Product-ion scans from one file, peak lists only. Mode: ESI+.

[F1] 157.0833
data <- data.frame(mz_values = c(42.0340, 51.9408, 52.9477, 55.0549, 67.9352, 68.9398, 83.9316, 84.9377, 96.9366, 96.9571, 113.0537, 115.9464, 129.1348, 138.9513),
  intensity_values = c(0.63, 0.76, 0.48, 0.61, 0.80, 0.23, 0.34, 1.00, 0.62, 0.41, 0.24, 0.84, 0.21, 0.49))

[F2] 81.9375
data <- data.frame(mz_values = c(42.0329, 52.0248, 55.0426, 55.0630, 67.0409, 67.9505),
  intensity_values = c(0.08, 0.47, 1.00, 0.09, 0.55, 0.66))

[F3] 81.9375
data <- data.frame(mz_values = c(54.0408, 54.9467, 55.9345, 81.9356),
  intensity_values = c(1.00, 0.54, 0.57, 0.41))

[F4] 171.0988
data <- data.frame(mz_values = c(53.9475, 56.9645, 79.9521, 81.0193, 86.9920, 94.0838, 95.0170, 96.9259, 96.9357, 97.9379, 108.0779, 114.0520, 115.0527, 124.8947),
  intensity_values = c(0.82, 0.44, 0.39, 1.00, 0.58, 0.07, 0.08, 0.78, 0.60, 1.00, 0.19, 0.60, 0.26, 0.12))

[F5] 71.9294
data <- data.frame(mz_values = c(40.0920, 42.0343, 42.0848, 44.0500, 44.0864, 44.2182, 44.4242, 44.9901, 55.0546, 55.9353, 56.0503, 57.0572, 57.0789, 71.9315),
  intensity_values = c(0.04, 0.77, 0.03, 0.87, 0.02, 0.06, 0.04, 0.11, 0.91, 0.61, 1.00, 0.53, 0.03, 0.06))

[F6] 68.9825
data <- data.frame(mz_values = c(40.9894, 41.0211, 41.0385, 41.0662, 42.0329, 42.0404, 65.9660, 65.9882, 68.9848),
  intensity_values = c(0.59, 0.63, 0.80, 0.03, 0.29, 0.34, 1.00, 0.08, 0.05))

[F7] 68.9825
data <- data.frame(mz_values = c(40.9878, 49.9886),
  intensity_values = c(1.00, 0.60))

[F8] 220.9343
data <- data.frame(mz_values = c(90.9756, 91.9949, 174.8790),
  intensity_values = c(1.00, 0.31, 0.31))

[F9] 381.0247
data <- data.frame(mz_values = c(80.9478, 126.9743, 160.0318, 199.9904, 228.0167, 235.9884, 244.0373, 255.0340, 277.0114, 295.0215, 323.0192, 335.0209, 337.0346, 381.0221),
  intensity_values = c(0.08, 0.09, 0.04, 0.58, 0.03, 0.08, 0.05, 0.10, 0.03, 0.05, 0.13, 0.18, 0.22, 1.00))

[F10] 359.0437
data <- data.frame(mz_values = c(126.9724, 134.0203, 138.0490, 199.9912, 203.0747, 204.0241, 207.0929, 255.0252, 257.0430, 269.0468, 301.0348, 314.0190, 315.0521, 359.0430),
  intensity_values = c(0.06, 0.05, 0.04, 0.15, 0.06, 0.07, 0.02, 0.02, 0.06, 0.36, 0.42, 0.06, 0.08, 1.00))

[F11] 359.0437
data <- data.frame(mz_values = c(96.9196, 132.0003, 180.8961, 182.9640, 191.0381, 204.0233, 224.0049, 238.8763, 255.0302, 269.0451, 270.0563, 301.0348, 315.0531, 359.0383),
  intensity_values = c(0.12, 0.10, 0.12, 0.10, 0.08, 0.17, 0.07, 0.11, 0.14, 1.00, 0.12, 0.07, 0.08, 0.96))

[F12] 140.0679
data <- data.frame(mz_values = c(52.9989, 57.0453, 96.0776, 96.1071, 140.0651),
  intensity_values = c(0.10, 0.83, 1.00, 0.03, 0.62))

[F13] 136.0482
data <- data.frame(mz_values = c(69.0086, 69.0248, 136.0480),
  intensity_values = c(0.24, 0.04, 1.00))

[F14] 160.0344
data <- data.frame(mz_values = c(84.0523, 116.0446, 160.0337),
  intensity_values = c(0.44, 0.26, 1.00))

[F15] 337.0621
data <- data.frame(mz_values = c(132.0027, 138.0520, 146.0185, 160.0341, 175.0449, 178.0090, 203.0766, 204.0238, 217.0556, 233.0501, 235.0647, 247.0652, 279.0554, 337.0613),
  intensity_values = c(0.10, 0.10, 0.05, 0.02, 0.06, 0.04, 0.21, 0.32, 0.05, 0.07, 0.02, 0.06, 0.18, 1.00))

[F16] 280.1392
data <- data.frame(mz_values = c(72.0771, 84.0768, 97.0238, 114.0865, 118.0821, 127.0349, 130.0816, 143.0527, 196.0918, 198.1069, 216.1173, 234.1272, 244.1121, 262.1230),
  intensity_values = c(0.52, 0.21, 0.11, 0.10, 0.29, 0.11, 0.22, 0.10, 0.09, 0.30, 1.00, 0.09, 0.71, 0.46))

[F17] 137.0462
data <- data.frame(mz_values = c(55.0238, 67.0234, 82.0339, 83.0169, 91.0476, 92.0181, 92.0511, 94.0335, 108.0451, 109.0579, 110.0280, 119.0282, 120.0122, 120.0459),
  intensity_values = c(0.19, 0.07, 0.24, 0.02, 0.08, 0.05, 0.19, 0.48, 0.02, 0.02, 1.00, 0.94, 0.08, 0.02))

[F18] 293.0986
data <- data.frame(mz_values = c(42.0268, 56.0418, 60.0367, 74.0517, 86.0511, 88.0301, 102.0455, 104.0609, 114.0451, 132.0553, 160.0497, 247.0816),
  intensity_values = c(0.01, 0.03, 0.03, 0.06, 0.09, 0.11, 0.04, 0.02, 0.12, 1.00, 0.95, 0.01))

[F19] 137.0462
data <- data.frame(mz_values = c(43.0130, 55.0232, 67.0231, 82.0333, 83.0172, 91.0470, 92.0170, 92.0505, 94.0328, 108.0438, 110.0274, 119.0275, 120.0114, 120.0449),
  intensity_values = c(0.02, 0.24, 0.06, 0.26, 0.03, 0.09, 0.04, 0.21, 0.50, 0.02, 1.00, 0.96, 0.07, 0.03))

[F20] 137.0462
data <- data.frame(mz_values = c(55.0233, 65.0326, 67.0231, 82.0334, 83.0174, 91.0472, 92.0173, 92.0505, 94.0328, 108.0456, 110.0275, 119.0275, 120.0114, 120.0436),
  intensity_values = c(0.23, 0.01, 0.06, 0.25, 0.02, 0.10, 0.05, 0.20, 0.51, 0.02, 1.00, 0.97, 0.07, 0.02))

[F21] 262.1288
data <- data.frame(mz_values = c(69.0286, 72.0756, 84.0750, 85.0223, 87.0262, 97.0225, 118.0801, 127.0328, 130.0794, 143.0509, 161.0596, 198.1044, 216.1153, 244.1101),
  intensity_values = c(0.14, 0.89, 0.46, 0.17, 0.14, 0.18, 0.26, 0.13, 0.27, 0.13, 0.13, 0.46, 1.00, 0.43))

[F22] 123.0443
data <- data.frame(mz_values = c(41.0345, 51.0186, 53.0345, 65.0346, 67.0493, 77.0334, 78.0285, 80.0443, 95.0435, 96.0392, 106.0231),
  intensity_values = c(0.03, 0.05, 0.07, 0.01, 0.07, 1.00, 0.25, 0.71, 0.46, 0.04, 0.04))

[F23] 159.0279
data <- data.frame(mz_values = c(42.0303, 43.0153, 43.0500, 45.0306, 55.0135, 58.0613, 68.9779, 69.0643, 70.0610, 71.0633, 76.9932, 79.0505, 98.9668, 112.1053),
  intensity_values = c(0.80, 0.39, 0.40, 0.51, 0.48, 0.26, 0.39, 0.22, 1.00, 0.58, 0.31, 0.19, 0.40, 0.39))

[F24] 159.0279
data <- data.frame(mz_values = c(45.0285, 55.0487, 58.0333, 58.0581, 60.0716, 70.0590, 74.0550, 76.9197, 81.0656, 86.0524, 94.0568, 98.9663, 113.0006, 129.0291),
  intensity_values = c(0.38, 0.11, 0.15, 0.40, 0.42, 1.00, 0.29, 0.10, 0.37, 0.19, 0.18, 0.05, 0.39, 0.36))

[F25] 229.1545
data <- data.frame(mz_values = c(55.0142, 57.0302, 58.0620, 59.0700, 60.0775, 68.0463, 70.0613, 96.0760, 114.0501, 114.0862, 116.0661, 124.0711, 142.0813, 170.0767),
  intensity_values = c(0.01, 0.03, 0.16, 0.05, 0.31, 0.03, 0.79, 0.03, 0.09, 0.02, 0.03, 0.16, 1.00, 0.07))

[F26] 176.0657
data <- data.frame(mz_values = c(43.0125, 60.0379, 70.0603, 97.0211, 130.1124, 131.0993, 133.0415, 158.0640),
  intensity_values = c(1.00, 0.50, 0.53, 0.08, 0.24, 0.52, 0.20, 0.48))

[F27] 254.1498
data <- data.frame(mz_values = c(43.0153, 83.0575, 93.0404, 95.0570, 99.0769, 110.0674, 112.0829, 156.0716, 180.1202, 190.1275, 193.1291, 208.1393, 209.1238, 210.1550),
  intensity_values = c(0.26, 0.08, 0.03, 0.17, 0.03, 0.90, 0.08, 0.16, 0.04, 0.03, 0.09, 1.00, 0.04, 0.03))

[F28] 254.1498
data <- data.frame(mz_values = c(43.0151, 56.0448, 83.0560, 93.0411, 95.0563, 110.0669, 112.0817, 156.0711, 180.1210, 181.1299, 190.1297, 208.1390, 209.1209, 210.1534),
  intensity_values = c(0.29, 0.03, 0.03, 0.04, 0.21, 0.95, 0.08, 0.19, 0.10, 0.04, 0.04, 1.00, 0.06, 0.03))

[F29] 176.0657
data <- data.frame(mz_values = c(56.9625, 60.0511, 60.0782, 70.0619, 70.0970, 86.0259, 128.1018, 130.1166),
  intensity_values = c(0.31, 0.74, 1.00, 0.81, 0.02, 0.09, 0.43, 0.58))

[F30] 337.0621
data <- data.frame(mz_values = c(131.9966, 138.0471, 146.0115, 160.0276, 175.0375, 178.0024, 203.0694, 204.0177, 217.0499, 221.0442, 233.0434, 247.0601, 279.0498, 293.0684),
  intensity_values = c(0.29, 0.23, 0.15, 0.10, 0.17, 0.11, 0.45, 1.00, 0.12, 0.14, 0.17, 0.23, 0.63, 0.06))

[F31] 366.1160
data <- data.frame(mz_values = c(113.0143, 143.0253, 176.0591, 201.0539, 202.0689, 204.0561, 246.0667, 268.0873, 276.0778, 286.0974, 304.1096, 322.1187, 330.0872, 348.0987),
  intensity_values = c(0.12, 0.54, 0.18, 0.41, 0.10, 0.47, 1.00, 0.13, 0.15, 0.22, 0.11, 0.21, 0.18, 0.24))

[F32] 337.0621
data <- data.frame(mz_values = c(131.9973, 138.0459, 146.0121, 160.0280, 175.0392, 178.0020, 184.9711, 203.0698, 204.0175, 217.0497, 233.0423, 247.0577, 261.0366, 279.0490),
  intensity_values = c(0.26, 0.16, 0.17, 0.11, 0.09, 0.14, 0.07, 0.53, 1.00, 0.19, 0.11, 0.21, 0.07, 0.56))

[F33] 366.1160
data <- data.frame(mz_values = c(143.0251, 173.0367, 201.0527, 202.0623, 204.0565, 246.0660, 247.0718, 268.0875, 276.0786, 286.0960, 304.1070, 322.1195, 330.0851, 348.0986),
  intensity_values = c(0.36, 0.07, 0.19, 0.14, 0.49, 1.00, 0.09, 0.08, 0.10, 0.20, 0.09, 0.15, 0.12, 0.27))

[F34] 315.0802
data <- data.frame(mz_values = c(137.0988, 138.0447, 154.0054, 156.0203, 159.1061, 165.0809, 182.0354, 211.0609, 225.0796, 239.0556, 253.0688, 256.0603, 257.0670, 271.0823),
  intensity_values = c(0.03, 0.06, 0.09, 0.04, 0.04, 0.04, 1.00, 0.05, 0.03, 0.06, 0.04, 0.03, 0.66, 0.06))

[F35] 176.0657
data <- data.frame(mz_values = c(43.0149, 55.0473, 60.0516, 60.0778, 71.0426, 71.0649, 73.9943, 102.0513, 102.0919, 116.0662, 130.1156, 130.1543, 131.0605, 135.0882),
  intensity_values = c(0.48, 0.17, 1.00, 0.66, 0.26, 0.33, 0.18, 0.85, 0.03, 0.35, 0.57, 0.03, 0.21, 0.17))

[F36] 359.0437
data <- data.frame(mz_values = c(134.0179, 149.0161, 169.1286, 189.0597, 199.9904, 201.0294, 204.0247, 255.0350, 257.0435, 269.0474, 301.0358, 315.0432, 323.1249, 359.0419),
  intensity_values = c(0.06, 0.03, 0.03, 0.04, 0.12, 0.09, 0.18, 0.05, 0.05, 0.71, 0.13, 0.03, 0.05, 1.00))

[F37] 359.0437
data <- data.frame(mz_values = c(132.0018, 134.0179, 160.0334, 177.0860, 199.9893, 201.0287, 204.0234, 243.0477, 255.0300, 269.0462, 271.0588, 301.0375, 315.0527, 359.0431),
  intensity_values = c(0.05, 0.04, 0.08, 0.06, 0.18, 0.06, 0.10, 0.04, 0.09, 0.56, 0.06, 0.23, 0.06, 1.00))

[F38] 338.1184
data <- data.frame(mz_values = c(110.0705, 139.0527, 162.0503, 176.0650, 188.0656, 218.0741, 230.0734, 234.0463, 248.0849, 258.1018, 280.0528, 281.0325, 292.2890, 338.1161),
  intensity_values = c(0.02, 0.02, 0.02, 1.00, 0.07, 0.07, 0.03, 0.02, 0.16, 0.02, 0.02, 0.02, 0.02, 0.01))

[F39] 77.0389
data <- data.frame(mz_values = c(40.9872, 41.0083, 43.0422, 50.0149, 51.0231, 51.2026, 58.0656, 58.9918, 74.0139, 77.0383),
  intensity_values = c(0.22, 0.01, 0.05, 0.37, 1.00, 0.03, 0.15, 0.18, 0.15, 0.12))

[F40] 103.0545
data <- data.frame(mz_values = c(51.0132, 77.0272),
  intensity_values = c(0.11, 1.00))

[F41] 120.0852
data <- data.frame(mz_values = c(42.0248, 51.0131, 77.0274, 80.0376, 91.0422, 93.0576, 102.0337, 103.0425, 118.0520),
  intensity_values = c(0.03, 0.01, 0.46, 0.01, 0.21, 0.11, 0.02, 1.00, 0.02))

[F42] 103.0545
data <- data.frame(mz_values = c(51.0130, 77.0270),
  intensity_values = c(0.11, 1.00))

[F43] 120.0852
data <- data.frame(mz_values = c(42.0246, 51.0129, 77.0271, 91.0419, 93.0573, 102.0334, 103.0423, 118.0516),
  intensity_values = c(0.03, 0.01, 0.47, 0.21, 0.11, 0.02, 1.00, 0.02))

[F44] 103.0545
data <- data.frame(mz_values = c(51.0130, 77.0270),
  intensity_values = c(0.11, 1.00))

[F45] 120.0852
data <- data.frame(mz_values = c(42.0246, 51.0128, 77.0271, 91.0419, 93.0573, 102.0334, 103.0423, 118.0516),
  intensity_values = c(0.03, 0.01, 0.47, 0.21, 0.11, 0.02, 1.00, 0.02))

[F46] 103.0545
data <- data.frame(mz_values = c(51.0132, 77.0272),
  intensity_values = c(0.11, 1.00))

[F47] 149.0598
data <- data.frame(mz_values = c(43.0082, 51.0125, 77.0265, 79.0421, 91.0415, 93.0570, 102.0327, 103.0411, 104.0447, 105.0561, 107.0359, 121.0507),
  intensity_values = c(0.02, 0.03, 0.43, 0.87, 0.12, 0.16, 0.01, 1.00, 0.01, 0.02, 0.10, 0.03))

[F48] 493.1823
data <- data.frame(mz_values = c(120.0672, 121.0706, 149.0455, 152.0564, 166.0717, 167.0752),
  intensity_values = c(0.36, 0.02, 0.02, 0.11, 1.00, 0.05))

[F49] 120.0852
data <- data.frame(mz_values = c(42.0245, 51.0128, 77.0270, 91.0419, 93.0572, 102.0335, 103.0421, 118.0516),
  intensity_values = c(0.03, 0.01, 0.46, 0.21, 0.11, 0.02, 1.00, 0.02))

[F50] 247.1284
data <- data.frame(mz_values = c(55.0430, 69.0583, 72.0691, 84.0318, 86.0848, 88.0268, 101.0511, 118.0729, 130.0350, 132.0520, 156.0879, 184.0811, 230.0633, 230.0874),
  intensity_values = c(0.02, 0.03, 1.00, 0.52, 0.05, 0.04, 0.02, 0.24, 0.08, 0.04, 0.04, 0.21, 0.02, 0.06))

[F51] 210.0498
data <- data.frame(mz_values = c(56.9545, 72.9251, 73.0169, 79.0416, 94.0497, 105.0182, 105.0574, 106.9680, 118.9827, 136.0652, 146.9752, 148.0610, 151.0255, 192.1563),
  intensity_values = c(0.26, 0.42, 0.30, 0.34, 0.27, 0.20, 0.23, 0.49, 1.00, 0.22, 0.43, 0.35, 0.40, 0.24))

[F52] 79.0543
data <- data.frame(mz_values = c(51.0133, 53.0289, 77.0272),
  intensity_values = c(0.43, 0.07, 1.00))

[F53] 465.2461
data <- data.frame(mz_values = c(84.0689, 120.0675, 129.0884, 130.0726, 144.0635, 147.0991, 172.0578, 210.0358, 294.1673, 319.1255, 351.1896, 430.1955, 448.2054, 449.2114),
  intensity_values = c(0.31, 0.97, 0.51, 0.21, 0.15, 0.83, 0.71, 0.15, 0.53, 0.56, 0.42, 0.24, 1.00, 0.13))

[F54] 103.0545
data <- data.frame(mz_values = c(51.0134, 77.0275),
  intensity_values = c(0.11, 1.00))

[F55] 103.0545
data <- data.frame(mz_values = c(51.0192, 77.0339),
  intensity_values = c(0.11, 1.00))

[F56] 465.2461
data <- data.frame(mz_values = c(84.0788, 120.0783, 129.0992, 130.0843, 144.0740, 147.1100, 172.0687, 276.1682, 294.1779, 319.1357, 351.1996, 430.2051, 448.2159, 465.2423),
  intensity_values = c(0.09, 0.24, 0.12, 0.05, 0.03, 0.19, 0.16, 0.03, 0.10, 0.14, 0.09, 0.04, 0.22, 1.00))

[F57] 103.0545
data <- data.frame(mz_values = c(51.0218, 77.0373, 103.0523),
  intensity_values = c(0.14, 1.00, 0.20))

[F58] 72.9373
data <- data.frame(mz_values = c(42.0337, 43.0171, 44.9802, 44.9973, 45.0331, 45.0528, 54.0415, 55.0545, 55.9345, 56.0503, 56.9644, 57.0575, 58.0616, 72.9373),
  intensity_values = c(0.09, 0.03, 0.01, 0.10, 0.03, 0.03, 0.04, 0.11, 0.69, 0.15, 0.01, 0.08, 0.02, 1.00))

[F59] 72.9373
data <- data.frame(mz_values = c(42.0344, 42.9993, 43.0406, 45.0322, 46.9947, 53.0387, 55.0545, 55.2650, 55.9348, 56.0573, 57.0582, 58.0607, 71.0630, 72.9369),
  intensity_values = c(0.09, 0.03, 0.06, 0.04, 0.05, 0.06, 0.10, 0.01, 0.85, 0.07, 0.18, 0.06, 0.03, 1.00))

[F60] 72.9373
data <- data.frame(mz_values = c(41.0398, 42.0346, 44.0500, 44.9924, 45.0345, 54.0397, 55.0540, 55.9350, 55.9565, 56.0486, 56.0563, 56.9661, 57.0579, 72.9376),
  intensity_values = c(0.11, 0.25, 0.05, 0.04, 0.06, 0.06, 0.08, 1.00, 0.06, 0.04, 0.04, 0.07, 0.18, 0.99))

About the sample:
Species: Homo sapiens
MS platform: 6545 Q-TOF LC/MS
Title: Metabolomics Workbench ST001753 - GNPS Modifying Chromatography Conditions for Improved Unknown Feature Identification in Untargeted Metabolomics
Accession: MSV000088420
